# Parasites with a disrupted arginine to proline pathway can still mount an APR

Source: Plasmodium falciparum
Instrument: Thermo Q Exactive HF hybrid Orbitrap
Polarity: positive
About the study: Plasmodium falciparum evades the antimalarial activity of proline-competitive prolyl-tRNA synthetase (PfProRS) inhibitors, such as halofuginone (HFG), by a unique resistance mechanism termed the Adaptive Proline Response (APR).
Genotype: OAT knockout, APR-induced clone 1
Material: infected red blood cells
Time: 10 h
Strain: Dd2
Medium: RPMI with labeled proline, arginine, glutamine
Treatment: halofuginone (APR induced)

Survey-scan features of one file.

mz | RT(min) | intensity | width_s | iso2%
144.982 | 4.90 | 1.1e6 | 15 | -
118.065 | 4.90 | 8.0e5 | 1 | -
499.057 | 4.91 | 8.6e5 | 32 | -
182.190 | 4.91 | 4.6e5 | 8 | -
288.297 | 4.91 | 4.1e5 | 4 | -
358.367 | 4.91 | 2.4e6 | 2 | 2
304.284 | 4.91 | 8.3e5 | 9 | -
108.081 | 4.92 | 4.8e5 | 15 | -
158.027 | 4.92 | 2.3e6 | 3 | -
141.000 | 4.92 | 7.5e5 | 5 | -
317.324 | 4.92 | 2.9e6 | 9 | -
144.982 | 4.92 | 1.0e6 | 2 | -
290.296 | 4.92 | 7.5e5 | 10 | -
497.060 | 4.92 | 7.1e5 | 31 | -
74.096 | 4.92 | 4.3e5 | 26 | -
168.066 | 4.93 | 4.4e5 | 2 | -
187.225 | 4.94 | 2.9e6 | 1 | -
164.057 | 4.94 | 9.4e5 | 7 | -
168.065 | 4.94 | 5.7e5 | 2 | -
145.097 | 4.94 | 5.2e5 | 12 | -
72.071 | 4.94 | 4.7e5 | 10 | -
284.331 | 4.94 | 4.6e5 | 9 | -
245.186 | 4.94 | 4.4e5 | 2 | -
150.055 | 4.94 | 3.9e5 | 5 | -
216.085 | 4.95 | 1.2e6 | 13 | -
118.065 | 4.95 | 7.7e5 | 1 | -
146.980 | 4.96 | 6.2e5 | 11 | -
182.190 | 4.96 | 6.3e5 | 4 | -
501.054 | 4.97 | 6.2e5 | 63 | -
144.982 | 4.97 | 1.6e6 | 4 | 46
118.065 | 4.97 | 7.7e5 | 5 | -
168.066 | 4.98 | 4.3e5 | 3 | -
102.128 | 4.98 | 5.9e5 | 12 | -
165.114 | 4.98 | 4.8e5 | 2 | -
187.144 | 4.99 | 9.1e5 | 4 | -
285.047 | 4.99 | 6.6e5 | 27 | -
158.096 | 4.99 | 5.1e5 | 1 | -
393.050 | 4.99 | 4.9e5 | 26 | -
711.069 | 4.99 | 1.0e6 | 28 | -
165.113 | 5.00 | 5.7e5 | 1 | -
138.043 | 5.00 | 3.9e5 | 2 | -
141.000 | 5.00 | 7.1e5 | 2 | -
198.185 | 5.01 | 3.0e6 | 12 | -
187.225 | 5.02 | 9.9e5 | 6 | -
138.043 | 5.02 | 5.7e5 | 2 | -
74.096 | 5.03 | 4.3e5 | 2 | -
177.044 | 5.04 | 6.0e5 | 3 | -
187.144 | 5.04 | 5.8e5 | 2 | -
138.049 | 5.05 | 2.3e6 | 3 | -
143.118 | 5.05 | 1.0e6 | 3 | -
138.043 | 5.05 | 6.5e5 | 2 | -
122.097 | 5.05 | 5.4e5 | 4 | -
100.076 | 5.06 | 2.2e6 | 2 | -
118.065 | 5.07 | 7.1e5 | 2 | -
177.044 | 5.07 | 6.6e5 | 2 | -
74.096 | 5.07 | 3.9e5 | 3 | -
165.114 | 5.08 | 9.1e5 | 3 | -
102.128 | 5.08 | 6.5e5 | 6 | -
108.081 | 5.08 | 3.9e5 | 3 | -
100.076 | 5.08 | 2.1e6 | 1 | -
158.027 | 5.08 | 1.7e6 | 3 | -
122.097 | 5.08 | 7.0e5 | 4 | -
102.128 | 5.09 | 5.7e5 | 5 | -
158.027 | 5.10 | 1.7e6 | 2 | -
130.159 | 5.11 | 4.5e5 | 3 | -
143.118 | 5.12 | 1.6e6 | 8 | -
177.044 | 5.12 | 6.7e5 | 2 | -
74.096 | 5.12 | 4.3e5 | 2 | -
118.065 | 5.12 | 6.3e5 | 4 | -
165.113 | 5.13 | 1.0e6 | 6 | -
446.053 | 5.13 | 1.3e6 | 31 | -
179.041 | 5.13 | 6.9e5 | 21 | -
98.512 | 5.13 | 4.3e5 | 5 | -
158.027 | 5.13 | 1.4e6 | 1 | -
216.085 | 5.13 | 7.9e5 | 8 | -
713.066 | 5.15 | 1.3e6 | 27 | -
444.056 | 5.15 | 1.1e6 | 27 | -
715.063 | 5.15 | 1.0e6 | 31 | -
177.044 | 5.15 | 6.9e5 | 6 | -
391.053 | 5.15 | 4.7e5 | 27 | -
338.050 | 5.16 | 1.9e6 | 26 | -
340.047 | 5.16 | 1.5e6 | 26 | -
448.050 | 5.16 | 7.8e5 | 33 | -
122.097 | 5.16 | 7.7e5 | 5 | -
709.072 | 5.16 | 5.4e5 | 27 | -
287.044 | 5.16 | 4.0e5 | 27 | -
179.041 | 5.16 | 6.9e5 | 3 | -
342.044 | 5.17 | 6.6e5 | 26 | -
442.059 | 5.17 | 4.3e5 | 26 | -
158.027 | 5.17 | 1.3e6 | 2 | -
100.076 | 5.18 | 1.8e6 | 2 | -
336.053 | 5.18 | 9.7e5 | 26 | -
283.050 | 5.18 | 4.0e5 | 26 | -
717.060 | 5.19 | 6.0e5 | 27 | -
118.065 | 5.19 | 5.7e5 | 4 | -
158.027 | 5.20 | 1.6e6 | 5 | -
718.537 | 5.21 | 7.0e5 | 3 | -
720.553 | 5.21 | 5.2e5 | 3 | 10
125.090 | 5.21 | 4.8e5 | 20 | -
692.521 | 5.21 | 1.3e6 | 3 | 8
